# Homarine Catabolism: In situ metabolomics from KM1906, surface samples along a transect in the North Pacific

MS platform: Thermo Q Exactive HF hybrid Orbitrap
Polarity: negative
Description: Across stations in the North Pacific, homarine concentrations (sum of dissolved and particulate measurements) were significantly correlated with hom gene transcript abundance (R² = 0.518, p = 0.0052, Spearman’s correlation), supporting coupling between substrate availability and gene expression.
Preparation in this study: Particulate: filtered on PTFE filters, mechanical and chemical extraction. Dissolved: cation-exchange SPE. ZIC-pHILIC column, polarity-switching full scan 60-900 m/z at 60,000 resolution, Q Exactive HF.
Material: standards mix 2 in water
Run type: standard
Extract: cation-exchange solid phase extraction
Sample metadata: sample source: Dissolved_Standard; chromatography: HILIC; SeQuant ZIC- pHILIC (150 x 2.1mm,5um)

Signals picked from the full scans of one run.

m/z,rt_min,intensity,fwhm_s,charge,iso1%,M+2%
124.032,18.00,5.0e4,18,-,-,-
434.839,18.01,9.4e4,22,-,-,-
298.830,18.01,7.1e4,6,-,-,-
88.003,18.01,6.2e4,11,-,-,-
124.055,18.01,4.9e4,7,-,-,-
72.008,18.01,4.8e4,13,-,-,-
215.081,18.06,4.4e4,11,-,-,-
336.899,18.08,1.6e5,32,-,-,-
61.036,18.08,9.1e4,28,-,-,-
184.937,18.08,6.9e4,41,-,-,-
93.017,18.09,5.2e4,13,-,-,-
63.961,18.11,5.5e4,5,-,-,-
292.892,18.12,7.4e4,6,-,-,-
212.019,18.14,1.4e5,16,-,-,-
148.025,18.15,9.1e4,141,-,-,-
102.027,18.15,5.0e4,7,-,-,-
123.055,18.17,9.0e4,15,-,-,-
227.057,18.17,8.4e4,27,-,-,-
237.124,18.17,7.0e4,19,-,-,-
220.936,18.17,4.2e4,8,-,-,-
211.912,18.23,2.8e5,13,-,-,-
212.131,18.23,1.3e5,32,-,-,-
459.327,18.23,1.0e5,6,-,-,-
146.097,18.23,6.7e4,6,-,-,-
91.029,18.25,1.8e5,8,-,-,-
227.005,18.25,1.0e5,23,-,-,-
148.051,18.25,1.0e5,11,-,-,-
71.013,18.25,8.0e4,7,-,-,-
138.019,18.25,6.4e4,20,-,-,-
63.961,18.26,5.5e4,6,-,-,-
171.102,18.26,4.9e4,9,-,-,-
120.056,18.28,7.9e4,8,-,-,-
74.993,18.28,7.0e4,22,-,-,-
414.845,18.29,1.1e5,13,-,-,-
81.045,18.31,1.3e5,13,-,-,-
82.029,18.31,9.3e4,7,-,-,-
233.924,18.32,8.0e4,19,-,-,-
249.970,18.32,4.9e4,7,-,-,-
235.953,18.34,2.0e5,13,-,-,-
234.921,18.34,5.5e4,7,-,-,-
114.933,18.35,6.7e4,5,-,-,-
165.018,18.35,6.4e4,24,-,-,-
96.008,18.35,4.3e4,10,-,-,-
154.959,18.37,6.4e4,13,-,-,-
86.024,18.39,7.2e4,23,-,-,-
200.986,18.39,5.2e4,8,-,-,-
212.240,18.40,9.6e4,26,-,-,-
384.804,18.40,7.7e4,11,-,-,-
61.027,18.40,7.0e4,13,-,-,-
61.969,18.40,5.6e4,8,-,-,-
115.003,18.40,4.2e4,6,-,-,-
340.840,18.42,2.1e5,13,-,-,-
362.822,18.42,1.3e5,11,-,-,-
143.070,18.42,3.9e4,7,-,-,-
292.892,18.43,8.6e4,59,-,-,-
63.961,18.43,6.7e4,45,-,-,-
414.876,18.43,5.7e4,8,-,-,-
61.036,18.45,9.3e4,26,-,-,-
227.057,18.45,8.1e4,5,-,-,-
120.971,18.45,5.4e4,17,-,-,-
114.933,18.46,5.6e4,19,-,-,-
215.081,18.46,4.1e4,10,-,-,-
124.032,18.46,3.8e4,6,-,-,-
68.013,18.49,1.0e5,6,-,-,-
140.965,18.49,8.2e4,32,-,-,-
227.002,18.51,9.8e4,24,-,-,-
254.919,18.51,8.3e4,32,-,-,-
246.930,18.51,7.3e4,29,-,-,-
95.975,18.52,7.1e4,21,-,-,-
123.964,18.52,4.3e4,7,-,-,-
235.121,18.56,5.5e4,5,-,-,-
298.914,18.57,1.3e5,97,-,-,-
310.878,18.57,5.3e4,9,-,-,-
436.828,18.57,4.6e4,7,-,-,-
88.003,18.59,6.6e4,28,-,-,-
174.954,18.60,2.1e5,99,-,-,-
300.904,18.60,9.3e4,7,-,-,-
102.027,18.62,5.3e4,16,-,-,-
164.020,18.62,4.1e4,4,-,-,-
310.902,18.65,1.5e5,74,-,-,-
276.932,18.65,9.2e4,16,-,-,-
234.921,18.65,5.2e4,13,-,-,-
407.902,18.65,5.1e4,15,-,-,-
215.082,18.66,5.6e4,6,-,-,-
191.019,18.68,7.8e4,28,-,-,-
155.946,18.69,1.2e5,9,-,-,-
313.931,18.69,1.1e5,64,-,-,-
61.001,18.71,2.6e5,9,-,-,-
398.873,18.71,9.0e4,46,-,-,-
354.878,18.71,8.2e4,30,-,-,-
129.055,18.71,7.4e4,50,-,-,-
216.921,18.71,7.1e4,4,-,-,-
103.998,18.71,6.8e4,59,-,-,-
520.808,18.71,5.8e4,13,-,-,-
436.858,18.71,5.0e4,18,-,-,-
212.235,18.73,2.5e5,14,-,-,-
320.896,18.73,9.9e4,12,-,-,-
224.915,18.73,4.6e4,7,-,-,-
211.911,18.74,3.0e5,7,-,-,-
358.881,18.74,1.0e5,45,-,-,-
61.969,18.74,6.9e4,8,-,-,-
172.969,18.74,6.4e4,6,-,-,-
212.241,18.76,1.4e5,7,-,-,-
227.005,18.76,9.7e4,17,-,-,-
220.936,18.76,5.9e4,18,-,-,-
257.925,18.76,5.2e4,7,-,-,-
173.957,18.77,3.0e5,157,-,-,-
107.035,18.77,2.4e5,17,-,-,-
163.062,18.77,1.2e5,6,-,-,-
244.906,18.77,8.5e4,64,-,-,-
436.827,18.79,6.3e4,10,-,-,-
134.035,18.79,6.1e4,7,-,-,-
143.070,18.79,5.9e4,6,-,-,-
61.036,18.80,8.4e4,28,-,-,-
200.986,18.80,5.8e4,23,-,-,-
93.018,18.83,7.4e4,13,-,-,-
131.035,18.83,6.6e4,7,-,-,-
215.082,18.85,7.8e4,13,-,-,-
82.040,18.85,5.5e4,13,-,-,-
118.008,18.86,5.4e4,8,-,-,-
407.902,18.88,6.0e4,6,-,-,-
71.013,18.88,5.0e4,11,-,-,-
227.001,18.89,9.5e4,6,-,-,-
157.011,18.91,9.3e4,46,-,-,-
282.856,18.91,7.1e4,7,-,-,-
150.937,18.91,5.1e4,11,-,-,-
237.124,18.93,6.8e4,14,-,-,-
82.960,18.93,5.9e4,13,-,-,-
114.933,18.94,7.3e4,15,-,-,-
120.971,18.94,6.6e4,6,-,-,-
96.008,18.94,5.1e4,12,-,-,-
61.017,18.96,3.3e5,8,-,-,-
268.925,18.96,1.0e5,55,-,-,-
96.984,18.97,9.4e4,148,-,-,-
95.975,18.97,4.6e4,13,-,-,-
145.051,18.99,1.2e5,17,-,-,-
227.004,18.99,1.1e5,18,-,-,-
146.097,18.99,7.6e4,56,-,-,-
121.051,18.99,7.3e4,7,-,-,-
115.003,19.00,6.5e4,4,-,-,-
138.019,19.00,6.4e4,39,-,-,-
156.954,19.02,1.9e5,100,-,-,-
234.932,19.05,1.5e5,147,-,-,-
122.035,19.05,8.8e4,9,-,-,-
283.629,19.05,7.4e4,193,-,-,-
159.067,19.05,6.9e4,8,-,-,-
211.787,19.05,5.5e4,7,-,-,-
115.075,19.06,2.8e5,102,-,-,-
211.912,19.09,3.0e5,6,-,-,-
61.017,19.09,3.0e5,4,-,-,-
227.057,19.09,1.1e5,30,-,-,-
74.992,19.09,9.3e4,43,-,-,-
61.027,19.09,7.2e4,16,-,-,-
134.972,19.11,2.2e5,157,-,-,-
246.930,19.11,9.7e4,60,-,-,-
156.942,19.13,2.4e5,202,-,-,-
233.924,19.13,8.2e4,49,-,-,-
420.854,19.13,7.8e4,13,-,-,-
118.008,19.13,5.6e4,9,-,-,-
135.944,19.14,2.4e5,164,-,-,-
95.024,19.16,1.7e5,10,-,-,-
212.130,19.16,1.4e5,30,-,-,-
140.965,19.16,9.2e4,82,-,-,-
328.879,19.16,7.9e4,11,-,-,-
61.001,19.17,3.3e5,19,-,-,-
68.013,19.17,3.1e5,14,-,-,-
148.051,19.17,2.6e5,4,-,-,-
65.013,19.17,2.3e5,5,-,-,-
136.051,19.17,2.2e5,13,-,-,-
163.062,19.17,2.0e5,6,-,-,-
82.029,19.17,1.9e5,10,-,-,-
81.045,19.17,1.6e5,9,-,-,-
86.024,19.17,1.2e5,24,-,-,-
123.055,19.17,1.1e5,29,-,-,-
111.019,19.17,6.6e4,10,-,-,-
124.037,19.17,5.6e4,6,-,-,-
222.915,19.19,2.3e5,142,-,-,-
235.121,19.19,6.2e4,18,-,-,-
262.908,19.20,1.3e5,152,-,-,-
140.977,19.20,8.2e4,39,-,-,-
78.958,19.20,7.3e4,44,-,-,-
220.936,19.20,4.5e4,9,-,-,-
116.959,19.20,4.0e4,8,-,-,-
194.939,19.22,2.8e5,159,-,-,-
61.998,19.22,2.5e5,209,-,-,-
184.937,19.22,7.7e4,27,-,-,-
114.933,19.22,6.5e4,11,-,-,-
115.003,19.22,6.5e4,13,-,-,-
206.950,19.23,9.1e4,23,-,-,-
191.019,19.23,8.9e4,15,-,-,-
150.937,19.23,6.1e4,20,-,-,-
102.055,19.23,4.7e4,10,-,-,-
216.921,19.25,6.7e4,7,-,-,-
120.056,19.26,1.6e5,8,-,-,-
85.028,19.26,1.2e5,5,-,-,-
165.019,19.26,5.1e4,8,-,-,-
124.059,19.26,4.8e4,11,-,-,-
227.005,19.30,1.1e5,50,-,-,-
224.915,19.30,6.4e4,16,-,-,-
99.019,19.30,5.1e4,8,-,-,-
200.944,19.31,4.6e4,15,-,-,-
91.029,19.33,2.9e5,10,-,-,-
121.051,19.33,1.7e5,6,-,-,-
148.051,19.33,1.6e5,7,-,-,-
122.035,19.33,1.4e5,10,-,-,-
96.008,19.33,5.5e4,8,-,-,-
103.998,19.36,5.2e4,17,-,-,-
300.904,19.37,1.0e5,60,-,-,-
143.070,19.37,7.9e4,22,-,-,-
406.903,19.39,2.7e5,198,-,-,-
63.961,19.41,6.6e4,29,-,-,-
191.019,19.41,6.2e4,8,-,-,-
234.921,19.42,6.1e4,9,-,-,-
212.132,19.44,1.5e5,37,-,-,-
61.036,19.44,7.5e4,45,-,-,-
154.959,19.45,8.0e4,35,-,-,-
237.124,19.47,7.3e4,17,-,-,-
292.892,19.47,5.9e4,20,-,-,-
150.937,19.48,4.1e4,10,-,-,-
157.086,19.48,4.0e4,7,-,-,-
102.055,19.50,4.0e4,7,-,-,-
146.096,19.52,8.8e4,64,-,-,-
332.897,19.52,8.5e4,5,-,-,-
143.070,19.52,4.7e4,4,-,-,-
165.018,19.52,4.2e4,8,-,-,-
65.013,19.53,3.2e5,7,-,-,-
92.024,19.53,3.0e5,8,-,-,-
136.051,19.53,2.7e5,8,-,-,-
82.029,19.53,2.3e5,7,-,-,-
66.009,19.53,2.1e5,4,-,-,-
122.035,19.53,2.0e5,15,-,-,-
97.040,19.53,1.6e5,6,-,-,-
111.055,19.53,1.6e5,7,-,-,-
82.040,19.53,1.5e5,10,-,-,-
65.997,19.53,1.1e5,8,-,-,-
96.008,19.53,9.5e4,7,-,-,-
67.029,19.53,9.4e4,26,-,-,-
159.067,19.53,9.3e4,7,-,-,-
90.009,19.53,8.5e4,6,-,-,-
113.034,19.53,7.1e4,17,-,-,-
91.980,19.53,4.3e4,7,-,-,-
137.035,19.55,9.1e4,13,-,-,-
189.078,19.55,8.3e4,5,-,-,-
313.931,19.55,7.6e4,16,-,-,-
127.050,19.55,6.3e4,8,-,-,-
166.061,19.55,5.8e4,4,-,-,-
206.163,19.56,7.3e4,22,-,-,-
94.029,19.56,6.1e4,7,-,-,-
328.879,19.56,6.0e4,18,-,-,-
147.067,19.56,5.8e4,9,-,-,-
129.029,19.56,5.5e4,7,-,-,-
146.071,19.56,5.0e4,6,-,-,-
138.030,19.56,4.5e4,6,-,-,-
212.240,19.59,1.3e5,9,-,-,-
124.059,19.59,4.3e4,8,-,-,-
358.881,19.61,7.2e4,34,-,-,-
224.915,19.61,5.2e4,9,-,-,-
276.932,19.61,5.2e4,12,-,-,-
227.057,19.64,9.6e4,10,-,-,-
186.078,19.64,6.5e4,12,-,-,-
71.013,19.64,5.1e4,17,-,-,-
407.902,19.65,7.3e4,47,-,-,-
436.827,19.65,5.9e4,10,-,-,-
284.268,19.65,4.6e4,7,-,-,-
72.992,19.67,6.0e4,14,-,-,-
93.017,19.70,6.8e4,16,-,-,-
173.046,19.70,4.2e4,5,-,-,-
77.968,19.72,5.7e4,10,-,-,-
212.133,19.73,1.2e5,17,-,-,-
165.018,19.73,7.9e4,13,-,-,-
191.019,19.73,7.3e4,11,-,-,-
129.055,19.75,8.3e4,51,-,-,-
202.073,19.75,6.3e4,7,-,-,-
206.950,19.76,6.1e4,12,-,-,-
310.878,19.78,7.1e4,8,-,-,-
268.925,19.79,1.1e5,21,-,-,-
90.009,19.79,9.9e4,11,-,-,-
172.062,19.79,7.6e4,21,-,-,-
146.072,19.79,6.6e4,7,-,-,-
211.912,19.81,3.1e5,14,-,-,-
498.829,19.81,7.8e4,27,-,-,-
292.892,19.81,6.5e4,8,-,-,-
61.969,19.83,7.0e4,24,-,-,-
146.024,19.83,4.7e4,8,-,-,-
61.115,19.84,1.9e5,12,-,-,-
212.240,19.84,1.8e5,9,-,-,-
300.904,19.84,8.8e4,46,-,-,-
284.268,19.84,6.0e4,7,-,-,-
173.083,19.84,5.7e4,12,-,-,-
272.883,19.86,6.8e4,26,-,-,-
233.924,19.87,6.3e4,17,-,-,-
166.061,19.89,7.7e4,13,-,-,-
212.017,19.90,1.4e5,57,-,-,-
124.036,19.92,5.2e4,8,-,-,-
61.027,19.92,4.9e4,7,-,-,-
145.051,19.93,3.4e5,4,-,-,-
122.035,19.93,2.9e5,17,-,-,-
187.062,19.93,7.8e4,15,-,-,-
69.008,19.93,7.8e4,27,-,-,-
107.037,19.93,6.7e4,11,-,-,-
146.035,19.93,6.0e4,22,-,-,-
161.046,19.93,5.1e4,5,-,-,-
65.997,19.97,1.3e5,28,-,-,-
99.019,19.98,9.6e4,9,-,-,-
78.958,20.00,7.8e4,39,-,-,-
140.977,20.00,6.0e4,20,-,-,-
111.019,20.01,9.3e4,23,-,-,-
246.930,20.03,7.8e4,16,-,-,-
198.954,20.03,7.1e4,10,-,-,-
146.024,20.04,5.4e4,8,-,-,-
120.056,20.06,3.5e5,4,-,-,-
131.035,20.06,2.7e5,4,-,-,-
130.040,20.06,2.3e5,4,-,-,-
90.009,20.06,1.4e5,13,-,-,-
152.046,20.06,1.3e5,10,-,-,-
160.051,20.06,7.9e4,25,-,-,-
193.073,20.06,7.7e4,15,-,-,-
114.019,20.06,7.3e4,32,-,-,-
211.912,20.07,3.1e5,5,-,-,-
212.240,20.07,1.3e5,10,-,-,-
194.952,20.07,5.7e4,9,-,-,-
215.082,20.07,5.3e4,16,-,-,-
148.025,20.09,8.3e4,38,-,-,-
322.886,20.09,7.0e4,6,-,-,-
206.163,20.09,5.8e4,10,-,-,-
392.863,20.11,2.2e5,127,-,-,-
74.992,20.12,7.2e4,9,-,-,-
147.067,20.14,1.4e5,44,-,-,-
166.061,20.14,9.0e4,16,-,-,-
520.809,20.14,7.1e4,28,-,-,-
171.102,20.14,6.4e4,8,-,-,-
134.071,20.14,6.3e4,14,-,-,-
71.013,20.14,4.9e4,6,-,-,-
165.018,20.15,5.4e4,14,-,-,-
102.027,20.15,5.0e4,14,-,-,-
65.013,20.17,3.1e5,9,-,-,-
67.029,20.17,6.9e4,7,-,-,-
115.003,20.21,5.6e4,40,-,-,-
82.960,20.21,4.3e4,6,-,-,-
123.993,20.21,3.6e4,6,-,-,-
91.021,20.25,3.5e5,122,-,-,-
187.062,20.25,6.8e4,9,-,-,-
165.040,20.25,5.0e4,10,-,-,-
96.987,20.25,4.6e4,9,-,-,-
195.905,20.28,8.1e4,5,-,-,-
184.937,20.28,7.1e4,23,-,-,-
107.043,20.29,2.0e5,12,-,-,-
72.992,20.31,8.9e4,29,-,-,-
94.029,20.31,7.2e4,18,-,-,-
233.924,20.31,7.0e4,12,-,-,-
88.003,20.32,6.0e4,40,-,-,-
96.056,20.35,7.6e4,27,-,-,-
206.950,20.35,6.3e4,7,-,-,-
140.977,20.37,6.6e4,22,-,-,-
260.874,20.39,7.5e4,25,-,-,-
212.240,20.40,1.2e5,30,-,-,-
227.007,20.40,9.5e4,56,-,-,-
358.881,20.42,6.9e4,35,-,-,-
67.029,20.42,6.7e4,5,-,-,-
215.083,20.42,5.4e4,7,-,-,-
124.062,20.43,5.9e4,13,-,-,-
93.017,20.43,4.5e4,14,-,-,-
61.001,20.46,2.2e5,18,-,-,-
113.035,20.46,8.6e4,7,-,-,-
206.950,20.46,7.8e4,25,-,-,-
206.163,20.46,7.6e4,6,-,-,-
133.040,20.48,7.1e4,7,-,-,-
407.902,20.51,9.4e4,30,-,-,-
74.993,20.51,8.2e4,34,-,-,-
436.827,20.51,7.9e4,20,-,-,-
161.046,20.51,5.9e4,6,-,-,-
234.921,20.51,5.3e4,8,-,-,-
233.924,20.51,4.8e4,11,-,-,-
100.039,20.51,3.6e4,8,-,-,-
328.925,20.52,2.3e5,176,-,-,-
150.030,20.52,8.8e4,7,-,-,-
94.029,20.52,6.2e4,6,-,-,-
246.930,20.54,8.3e4,49,-,-,-
124.039,20.54,4.5e4,7,-,-,-
61.970,20.57,6.3e4,7,-,-,-
191.019,20.57,5.9e4,8,-,-,-
148.025,20.59,7.2e4,20,-,-,-
96.984,20.60,7.0e4,9,-,-,-
146.097,20.60,6.2e4,6,-,-,-
143.070,20.62,5.7e4,17,-,-,-
123.972,20.62,4.5e4,13,-,-,-
61.027,20.65,5.5e4,24,-,-,-
96.959,20.68,3.1e5,7,-,-,-
122.035,20.68,3.0e5,6,-,-,-
133.051,20.68,2.1e5,5,-,-,-
103.039,20.68,2.0e5,8,-,-,-
93.008,20.68,1.5e5,9,-,-,-
118.941,20.68,9.1e4,19,-,-,-
161.046,20.68,8.8e4,5,-,-,-
94.029,20.68,8.7e4,7,-,-,-
237.124,20.68,8.5e4,7,-,-,-
113.035,20.68,8.3e4,9,-,-,-
88.003,20.68,7.3e4,13,-,-,-
284.268,20.68,6.6e4,8,-,-,-
63.961,20.68,5.7e4,19,-,-,-
